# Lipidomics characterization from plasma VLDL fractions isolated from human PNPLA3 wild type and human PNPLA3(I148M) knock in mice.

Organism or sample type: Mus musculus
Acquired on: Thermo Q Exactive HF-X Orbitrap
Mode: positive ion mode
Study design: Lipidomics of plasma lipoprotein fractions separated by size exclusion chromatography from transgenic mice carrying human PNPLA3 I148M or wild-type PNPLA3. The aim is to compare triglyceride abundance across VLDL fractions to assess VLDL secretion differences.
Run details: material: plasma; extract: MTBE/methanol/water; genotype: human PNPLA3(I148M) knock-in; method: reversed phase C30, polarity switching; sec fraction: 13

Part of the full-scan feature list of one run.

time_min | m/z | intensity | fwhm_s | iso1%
2.18 | 501.4630 | 3.2e5 | 15 | -
2.21 | 396.3325 | 1.8e5 | 12 | -
2.23 | 302.2479 | 2.2e5 | 8 | -
2.23 | 502.4663 | 1.2e5 | 12 | -
2.24 | 247.2268 | 1.1e5 | 11 | -
2.27 | 261.0659 | 4.1e5 | 4 | -
2.27 | 256.0867 | 2.2e5 | 4 | -
2.27 | 201.0084 | 1.9e5 | 5 | -
2.27 | 243.0195 | 1.0e5 | 9 | -
2.29 | 269.2088 | 2.1e5 | 12 | -
2.29 | 343.3683 | 1.3e5 | 12 | -
2.30 | 264.2533 | 1.0e5 | 14 | -
2.41 | 369.3840 | 1.4e5 | 15 | -
2.42 | 201.0083 | 1.8e5 | 4 | -
2.44 | 261.0659 | 3.2e5 | 4 | -
2.44 | 224.0118 | 2.6e5 | 91 | -
2.44 | 256.0868 | 2.1e5 | 5 | -
2.48 | 329.2106 | 1.9e5 | 11 | -
2.50 | 445.4366 | 3.4e5 | 11 | 33
2.51 | 401.3739 | 1.0e5 | 7 | -
2.56 | 429.4053 | 1.3e5 | 11 | -
2.56 | 546.4007 | 1.0e5 | 12 | -
2.57 | 306.2638 | 3.0e5 | 9 | -
2.57 | 311.2189 | 2.4e5 | 9 | -
2.57 | 289.2374 | 2.3e5 | 9 | -
2.57 | 456.8848 | 1.1e5 | 135 | -
2.57 | 482.3251 | 1.1e5 | 10 | -
2.59 | 283.2632 | 9.9e4 | 19 | -
2.63 | 458.3479 | 1.2e5 | 13 | -
2.63 | 502.3743 | 1.2e5 | 13 | -
2.68 | 294.2511 | 1.1e5 | 10 | -
2.69 | 369.2610 | 1.1e5 | 11 | -
2.71 | 316.2636 | 2.7e5 | 10 | 23
2.72 | 275.2370 | 1.9e5 | 11 | -
2.72 | 266.2842 | 1.8e5 | 13 | -
2.72 | 310.2740 | 1.2e5 | 12 | -
2.73 | 315.2295 | 3.4e5 | 11 | 21
2.73 | 455.4209 | 1.0e5 | 9 | -
2.76 | 228.2323 | 4.2e5 | 10 | 14
2.82 | 442.0000 | 1.2e5 | 171 | -
2.84 | 284.3311 | 2.8e5 | 9 | 17
2.85 | 480.1575 | 1.0e5 | 13 | -
2.91 | 298.2741 | 1.6e5 | 4 | -
2.93 | 503.4786 | 3.0e5 | 9 | 31
2.96 | 286.3103 | 3.8e5 | 8 | 21
3.02 | 619.4447 | 2.4e5 | 18 | 38
3.12 | 311.2555 | 1.9e5 | 42 | -
3.14 | 242.2842 | 2.2e5 | 7 | -
3.18 | 312.3260 | 3.2e5 | 10 | 23
3.21 | 485.4678 | 1.1e5 | 11 | -
3.23 | 306.3002 | 1.0e5 | 39 | -
3.27 | 371.2771 | 2.2e5 | 7 | -
3.27 | 298.2741 | 1.7e5 | 4 | -
3.27 | 415.3030 | 1.0e5 | 12 | -
3.27 | 429.3190 | 1.0e5 | 48 | -
3.27 | 283.2826 | 9.7e4 | 11 | -
3.33 | 652.4184 | 1.4e5 | 12 | 44
3.33 | 529.3622 | 1.2e5 | 9 | -
3.34 | 469.3138 | 3.2e5 | 12 | 28
3.36 | 371.3996 | 1.0e5 | 13 | -
3.37 | 242.2478 | 1.5e5 | 10 | -
3.39 | 676.5003 | 1.8e5 | 8 | 38
3.43 | 632.4737 | 3.5e5 | 10 | 39
3.45 | 261.0659 | 3.7e5 | 4 | -
3.45 | 256.0868 | 2.3e5 | 4 | -
3.45 | 201.0083 | 2.3e5 | 4 | -
3.45 | 305.1572 | 1.4e5 | 6 | -
3.45 | 223.9885 | 1.1e5 | 23 | -
3.45 | 520.3334 | 1.0e5 | 64 | -
3.48 | 297.2401 | 2.3e5 | 11 | -
3.50 | 486.3461 | 1.1e5 | 9 | -
3.55 | 270.2792 | 1.2e5 | 12 | -
3.57 | 420.3323 | 2.4e5 | 14 | -
3.58 | 425.2874 | 2.9e5 | 15 | 26
3.60 | 505.3505 | 1.2e5 | 8 | -
3.62 | 439.3418 | 3.8e5 | 7 | -
3.63 | 461.3240 | 1.7e5 | 8 | -
3.63 | 383.2789 | 1.0e5 | 9 | -
3.66 | 637.3059 | 2.5e5 | 12 | 42
3.66 | 352.2847 | 1.4e5 | 9 | -
3.68 | 395.3159 | 1.8e5 | 7 | -
3.68 | 339.2525 | 1.3e5 | 9 | -
4.23 | 447.2486 | 1.3e5 | 10 | -
4.23 | 425.2670 | 1.2e5 | 11 | -
4.24 | 407.2557 | 1.7e5 | 9 | -
4.24 | 299.2582 | 1.5e5 | 11 | -
4.26 | 256.2635 | 9.8e4 | 13 | -
4.27 | 368.4252 | 1.5e5 | 41 | -
4.33 | 371.1014 | 1.9e5 | 21 | 30
4.34 | 554.1767 | 3.0e5 | 20 | 50
4.45 | 314.3417 | 2.6e5 | 9 | 26
4.54 | 328.2846 | 1.3e5 | 25 | -
4.73 | 270.3155 | 1.8e5 | 7 | -
5.01 | 325.2713 | 3.1e5 | 11 | -
5.01 | 303.2894 | 1.1e5 | 8 | -
5.41 | 531.3874 | 1.0e5 | 19 | -
5.56 | 305.1573 | 2.0e5 | 5 | -
5.56 | 368.3160 | 1.0e5 | 20 | -
5.58 | 269.2108 | 1.2e5 | 15 | -
5.59 | 229.1993 | 3.2e5 | 13 | -
5.59 | 208.1697 | 2.1e5 | 12 | -
5.59 | 266.1729 | 1.4e5 | 10 | -
5.59 | 424.2824 | 1.3e5 | 11 | -
5.59 | 386.3265 | 1.2e5 | 12 | -
5.59 | 227.2119 | 1.2e5 | 16 | -
5.61 | 431.3848 | 3.8e5 | 12 | 26
5.61 | 271.2268 | 2.5e5 | 12 | -
5.62 | 270.2428 | 2.5e5 | 13 | -
5.84 | 388.2544 | 3.6e5 | 4 | -
5.84 | 443.3347 | 2.9e5 | 4 | -
5.84 | 432.2808 | 2.8e5 | 4 | -
5.84 | 415.3034 | 2.5e5 | 5 | -
5.84 | 228.0077 | 2.4e5 | 4 | -
5.84 | 201.0084 | 2.2e5 | 5 | -
5.84 | 256.0869 | 2.1e5 | 4 | -
5.84 | 476.3069 | 2.0e5 | 4 | -
5.84 | 487.3611 | 1.9e5 | 4 | -
5.84 | 298.2741 | 1.9e5 | 5 | -
5.84 | 243.0196 | 1.8e5 | 6 | -
5.84 | 608.4742 | 1.6e5 | 6 | -
5.84 | 520.3332 | 1.6e5 | 4 | -
5.84 | 266.2228 | 1.6e5 | 4 | -
5.84 | 429.3189 | 1.5e5 | 7 | -
5.84 | 211.1442 | 1.3e5 | 6 | -
5.84 | 211.0927 | 1.3e5 | 99 | -
5.84 | 209.1650 | 1.2e5 | 16 | -
5.84 | 385.2927 | 1.1e5 | 7 | -
5.84 | 457.3504 | 1.1e5 | 23 | -
5.84 | 203.1505 | 1.1e5 | 134 | -
5.84 | 327.2018 | 1.0e5 | 43 | -
5.84 | 265.2023 | 9.9e4 | 56 | -
5.93 | 564.4476 | 1.7e5 | 7 | 38
5.99 | 630.1939 | 1.4e5 | 16 | -
6.04 | 520.4215 | 1.9e5 | 7 | -
6.10 | 628.1955 | 3.9e5 | 17 | 57
6.10 | 317.3051 | 1.4e5 | 7 | -
6.10 | 334.3316 | 9.9e4 | 8 | -
6.13 | 476.3951 | 1.4e5 | 8 | -
6.18 | 431.3848 | 3.0e5 | 12 | -
6.20 | 287.2218 | 1.0e5 | 11 | -
6.21 | 431.3676 | 9.7e4 | 12 | -
6.32 | 276.2688 | 1.1e5 | 8 | -
6.50 | 368.4252 | 1.5e5 | 47 | -
6.55 | 452.3584 | 1.3e5 | 335 | -
6.57 | 220.9347 | 1.0e5 | 214 | -
6.60 | 673.5299 | 2.0e5 | 85 | -
6.60 | 298.3106 | 1.2e5 | 16 | -
6.61 | 776.5737 | 1.5e5 | 105 | -
6.63 | 804.6053 | 1.4e5 | 77 | -
6.63 | 281.1222 | 1.0e5 | 92 | -
6.64 | 370.3318 | 1.1e5 | 56 | -
6.66 | 585.4773 | 2.5e5 | 194 | 27
6.66 | 398.3629 | 1.2e5 | 47 | -
6.67 | 216.1458 | 1.1e5 | 88 | -
6.70 | 659.5140 | 3.2e5 | 93 | -
6.72 | 378.3211 | 1.0e5 | 35 | -
6.73 | 541.4512 | 2.8e5 | 85 | -
6.73 | 469.3934 | 2.2e5 | 49 | -
6.73 | 834.6160 | 1.4e5 | 49 | -
6.73 | 409.3719 | 1.4e5 | 127 | -
6.75 | 275.1239 | 9.6e4 | 38 | -
6.78 | 529.3258 | 1.3e5 | 20 | -
6.78 | 256.2272 | 9.9e4 | 19 | -
6.79 | 384.3473 | 3.0e5 | 122 | -
6.79 | 290.2339 | 1.1e5 | 51 | -
6.79 | 820.5997 | 1.1e5 | 49 | -
6.81 | 615.4878 | 3.9e5 | 78 | 25
6.81 | 716.5524 | 3.4e5 | 69 | -
6.81 | 479.3486 | 2.2e5 | 11 | 40
6.81 | 645.4987 | 1.8e5 | 51 | -
6.81 | 435.3223 | 1.2e5 | 35 | -
6.81 | 293.1724 | 1.1e5 | 50 | -
6.81 | 733.5509 | 1.0e5 | 50 | -
6.81 | 405.1257 | 9.8e4 | 52 | -
6.82 | 319.2843 | 2.0e5 | 58 | -
6.82 | 429.2404 | 1.9e5 | 9 | -
6.82 | 803.5443 | 1.8e5 | 8 | -
6.82 | 448.3380 | 1.2e5 | 43 | -
6.83 | 436.3420 | 2.4e5 | 12 | 45
6.85 | 688.5213 | 4.0e5 | 57 | -
6.85 | 790.5901 | 2.6e5 | 55 | 55
6.85 | 760.5788 | 2.4e5 | 72 | -
6.85 | 513.4196 | 2.2e5 | 59 | -
6.85 | 487.3609 | 1.8e5 | 14 | -
6.85 | 337.2348 | 9.7e4 | 82 | -
6.85 | 726.6921 | 9.6e4 | 6 | -
6.86 | 732.5473 | 2.7e5 | 40 | -
6.86 | 407.3341 | 1.5e5 | 118 | -
6.86 | 339.1392 | 1.1e5 | 58 | -
6.86 | 353.1548 | 1.1e5 | 38 | -
6.86 | 249.1708 | 1.0e5 | 97 | -
6.89 | 557.4459 | 2.3e5 | 72 | -
6.89 | 601.4720 | 2.0e5 | 58 | -
6.91 | 703.5410 | 3.0e5 | 63 | -
6.91 | 339.3735 | 1.2e5 | 140 | -
6.94 | 371.3156 | 4.2e5 | 7 | 33
6.94 | 388.3422 | 2.3e5 | 6 | -
6.94 | 227.2119 | 1.0e5 | 45 | -
6.95 | 220.9347 | 1.1e5 | 61 | -
6.97 | 350.2984 | 1.5e5 | 65 | -
6.97 | 280.1761 | 1.1e5 | 80 | -
6.98 | 689.5248 | 1.4e5 | 60 | -
7.00 | 746.5631 | 4.1e5 | 69 | -
7.00 | 395.3562 | 2.7e5 | 193 | -
7.00 | 381.3406 | 1.2e5 | 81 | -
7.00 | 572.4645 | 1.1e5 | 50 | -
7.00 | 385.2926 | 1.1e5 | 38 | -
7.00 | 260.1354 | 9.9e4 | 24 | -
7.01 | 421.3522 | 1.2e5 | 73 | -
7.03 | 477.4785 | 1.0e5 | 10 | -
7.03 | 470.3511 | 9.8e4 | 38 | -
7.04 | 747.5665 | 1.8e5 | 50 | -
7.04 | 312.3261 | 1.1e5 | 6 | -
7.06 | 717.6133 | 2.0e5 | 74 | -
7.07 | 720.6533 | 1.3e5 | 41 | -
7.07 | 245.1722 | 1.2e5 | 40 | -
7.10 | 378.3580 | 9.8e4 | 119 | -
7.11 | 740.5782 | 2.1e5 | 43 | -
7.11 | 351.3299 | 1.9e5 | 339 | -
7.11 | 307.0316 | 1.1e5 | 18 | -
7.16 | 392.3370 | 1.1e5 | 96 | -
7.17 | 255.1450 | 9.9e4 | 21 | -
7.19 | 629.5034 | 2.1e5 | 77 | -
7.19 | 369.2979 | 1.4e5 | 91 | -
7.19 | 210.1796 | 1.1e5 | 63 | -
7.19 | 496.3855 | 1.1e5 | 67 | -
7.20 | 759.6737 | 1.9e5 | 40 | -
7.22 | 392.3737 | 1.3e5 | 9 | -
7.22 | 240.1530 | 9.9e4 | 144 | -
7.25 | 224.0117 | 9.8e4 | 10 | -
7.26 | 725.6881 | 3.0e5 | 43 | -
7.26 | 684.6608 | 1.5e5 | 43 | -
7.28 | 739.7043 | 1.0e5 | 25 | -
7.29 | 760.6966 | 1.4e5 | 13 | -
7.29 | 260.1354 | 1.1e5 | 12 | -
7.31 | 761.6928 | 1.9e5 | 42 | 57
7.31 | 786.6859 | 1.2e5 | 44 | -
7.31 | 785.6882 | 1.1e5 | 35 | -
7.32 | 739.5742 | 4.2e5 | 46 | -
7.32 | 290.2839 | 2.5e5 | 7 | -
7.32 | 716.6305 | 1.8e5 | 43 | -
7.32 | 769.7149 | 1.7e5 | 42 | -
7.32 | 875.7568 | 1.4e5 | 38 | 71
7.32 | 364.3055 | 1.1e5 | 83 | -
7.32 | 265.0909 | 9.7e4 | 9 | -
7.34 | 665.5976 | 4.0e5 | 26 | 57
7.34 | 760.6663 | 2.6e5 | 47 | -
7.34 | 680.6393 | 1.8e5 | 22 | -
7.34 | 408.3324 | 1.4e5 | 72 | -
7.34 | 717.5563 | 1.4e5 | 103 | -
7.34 | 279.1066 | 1.0e5 | 38 | -
7.34 | 733.5511 | 9.7e4 | 6 | -
7.34 | 231.1350 | 9.6e4 | 11 | -
7.35 | 353.3030 | 2.1e5 | 4 | -
7.35 | 707.1695 | 1.3e5 | 9 | -
7.35 | 353.3247 | 1.0e5 | 19 | -
7.36 | 406.3293 | 3.7e5 | 126 | -
7.36 | 335.2196 | 1.0e5 | 17 | -
7.36 | 203.1505 | 1.0e5 | 35 | -
7.39 | 679.6358 | 3.1e5 | 42 | -
7.39 | 726.6923 | 1.2e5 | 36 | -
7.39 | 457.3502 | 9.7e4 | 14 | -
7.41 | 475.3938 | 1.1e5 | 52 | -
7.41 | 719.6082 | 9.7e4 | 7 | -
7.42 | 740.7011 | 1.0e5 | 63 | -
7.45 | 266.1387 | 1.2e5 | 59 | -
7.48 | 291.2724 | 1.1e5 | 24 | -
7.50 | 420.3684 | 1.6e5 | 83 | -
7.50 | 211.1693 | 1.2e5 | 113 | -
7.51 | 301.1621 | 1.2e5 | 101 | -
7.51 | 455.3775 | 1.1e5 | 103 | -
7.51 | 429.3188 | 1.0e5 | 10 | -
7.51 | 319.0339 | 1.0e5 | 36 | -
7.51 | 505.5097 | 9.9e4 | 16 | -
7.51 | 701.6912 | 9.9e4 | 12 | -
7.51 | 309.1307 | 9.8e4 | 75 | -
7.53 | 720.6531 | 1.2e5 | 42 | -
7.56 | 875.7569 | 1.4e5 | 50 | -
7.56 | 786.6863 | 1.2e5 | 38 | -
7.57 | 294.9390 | 1.1e5 | 69 | -
7.57 | 760.6977 | 1.1e5 | 15 | -
7.63 | 492.4031 | 2.0e5 | 21 | -
7.66 | 478.4107 | 1.3e5 | 126 | -
7.66 | 726.6909 | 1.2e5 | 5 | -
7.66 | 283.1877 | 1.0e5 | 32 | -
7.67 | 470.4208 | 2.7e5 | 22 | 41
7.70 | 213.1711 | 1.0e5 | 80 | -
7.72 | 255.1451 | 1.1e5 | 52 | -
7.75 | 256.2273 | 1.3e5 | 20 | -
7.88 | 266.2228 | 1.0e5 | 51 | -
7.88 | 227.2119 | 9.9e4 | 34 | -
7.92 | 266.1729 | 1.5e5 | 93 | -
7.98 | 423.3452 | 2.1e5 | 151 | -
7.98 | 419.3420 | 9.9e4 | 27 | -
8.03 | 458.3397 | 1.0e5 | 39 | -
8.06 | 419.3156 | 1.7e5 | 71 | -
8.07 | 203.1505 | 1.0e5 | 29 | -
8.16 | 552.1975 | 1.2e5 | 8 | -
8.19 | 675.6774 | 1.1e5 | 71 | -
8.19 | 834.6155 | 1.1e5 | 29 | -
8.23 | 312.3260 | 3.3e5 | 7 | -
8.23 | 364.3056 | 9.7e4 | 29 | -
8.23 | 455.2967 | 9.6e4 | 36 | -
8.32 | 283.1878 | 1.1e5 | 24 | -
8.32 | 216.1596 | 1.1e5 | 71 | -
8.32 | 204.1344 | 9.9e4 | 6 | -
8.34 | 441.2980 | 2.0e5 | 50 | -
8.34 | 517.2569 | 1.3e5 | 167 | -
8.34 | 404.3316 | 1.3e5 | 129 | -
8.35 | 304.3000 | 1.4e5 | 18 | -
8.35 | 697.6581 | 1.1e5 | 30 | -
8.37 | 277.0694 | 1.8e5 | 73 | -
8.37 | 709.6822 | 1.7e5 | 29 | 47
8.37 | 225.0655 | 1.3e5 | 23 | -
8.37 | 429.2407 | 1.1e5 | 23 | -
8.37 | 786.6864 | 9.6e4 | 15 | -
8.38 | 223.0700 | 3.0e5 | 16 | -
8.38 | 266.1386 | 1.1e5 | 50 | -
8.38 | 293.2089 | 1.0e5 | 210 | -
8.40 | 751.6339 | 3.2e5 | 19 | 54
8.43 | 220.9348 | 1.1e5 | 37 | -
8.44 | 218.2116 | 1.1e5 | 81 | -
8.48 | 361.3273 | 1.3e5 | 65 | -
8.48 | 717.5560 | 1.0e5 | 16 | -
8.53 | 222.1349 | 1.0e5 | 92 | -
8.54 | 492.4031 | 9.6e4 | 10 | -
8.59 | 283.2245 | 2.0e5 | 320 | -
8.59 | 781.1885 | 1.6e5 | 6 | 61
8.59 | 251.2231 | 9.8e4 | 41 | -
8.63 | 220.9347 | 1.1e5 | 104 | -
8.79 | 291.2724 | 1.1e5 | 124 | -
8.79 | 265.1775 | 9.7e4 | 42 | -
8.85 | 656.5104 | 1.2e5 | 12 | -
8.88 | 409.3715 | 1.0e5 | 4 | -
8.90 | 211.0927 | 1.0e5 | 75 | -
9.02 | 215.2201 | 9.9e4 | 43 | -
9.19 | 333.1527 | 1.0e5 | 266 | -
9.22 | 265.0909 | 9.8e4 | 129 | -
9.34 | 201.1236 | 9.6e4 | 70 | -
9.37 | 408.3323 | 1.2e5 | 277 | -
9.43 | 487.3610 | 1.2e5 | 242 | -
9.44 | 318.3156 | 1.4e5 | 15 | -
9.44 | 516.4266 | 1.3e5 | 4 | -
9.46 | 225.1605 | 9.9e4 | 24 | -
9.46 | 266.1386 | 9.7e4 | 121 | -
9.47 | 256.0870 | 1.4e5 | 43 | -
9.47 | 280.0969 | 1.2e5 | 19 | -
9.52 | 512.5043 | 1.6e5 | 67 | -
9.53 | 263.1867 | 9.6e4 | 22 | -
9.59 | 626.2161 | 1.2e5 | 9 | -
9.59 | 340.3324 | 9.7e4 | 14 | -
9.62 | 340.3577 | 1.6e5 | 6 | -
9.64 | 364.3057 | 1.2e5 | 183 | -
9.65 | 786.6326 | 2.3e5 | 9 | 50
9.74 | 447.3453 | 1.5e5 | 78 | -
9.77 | 353.2298 | 9.9e4 | 13 | -
9.83 | 850.2525 | 3.4e5 | 8 | 82
9.86 | 251.2231 | 1.1e5 | 119 | -
9.93 | 323.1458 | 1.1e5 | 232 | -
9.95 | 216.1595 | 1.1e5 | 98 | -
9.99 | 395.3502 | 4.0e5 | 94 | -
9.99 | 291.2536 | 1.2e5 | 197 | -
10.02 | 322.2531 | 2.6e5 | 4 | -
10.08 | 786.6326 | 2.6e5 | 10 | 46
10.12 | 313.1620 | 1.1e5 | 226 | -
10.15 | 249.1465 | 1.0e5 | 38 | -
10.17 | 745.6577 | 4.2e5 | 50 | 42
10.17 | 295.2245 | 1.0e5 | 116 | -
10.17 | 546.4887 | 9.7e4 | 60 | -
10.18 | 675.6237 | 2.0e5 | 37 | -
10.18 | 285.2982 | 9.6e4 | 36 | -
10.23 | 309.1675 | 1.1e5 | 232 | -
10.23 | 689.5248 | 1.1e5 | 107 | -
10.23 | 528.4992 | 9.7e4 | 13 | -
10.24 | 639.5829 | 2.2e5 | 29 | -
10.24 | 280.0969 | 9.7e4 | 18 | -
10.28 | 674.6203 | 3.8e5 | 36 | -
10.28 | 215.1756 | 9.7e4 | 167 | -
10.31 | 660.6091 | 2.1e5 | 38 | -
10.36 | 255.0751 | 1.1e5 | 95 | -
10.36 | 407.3350 | 9.8e4 | 12 | -
10.39 | 638.6282 | 2.9e5 | 40 | -
10.39 | 322.2529 | 2.8e5 | 11 | -
10.39 | 256.0870 | 1.3e5 | 55 | -
10.43 | 480.5509 | 1.1e5 | 5 | -
10.43 | 295.2493 | 9.9e4 | 106 | -
10.43 | 218.1082 | 9.7e4 | 35 | -
10.45 | 725.6887 | 1.2e5 | 50 | -
10.45 | 227.1006 | 1.1e5 | 247 | -
10.45 | 207.1493 | 1.0e5 | 42 | -
10.45 | 265.0909 | 1.0e5 | 28 | -
10.46 | 313.1620 | 1.1e5 | 104 | -
10.46 | 528.4994 | 1.0e5 | 21 | -
10.46 | 212.1758 | 1.0e5 | 40 | -
10.48 | 293.1969 | 9.9e4 | 7 | -
10.49 | 293.2699 | 1.1e5 | 194 | -
10.54 | 222.1349 | 1.1e5 | 180 | -
10.55 | 531.4084 | 2.1e5 | 9 | -
10.55 | 276.1069 | 1.7e5 | 182 | -
10.56 | 553.3904 | 1.2e5 | 8 | -
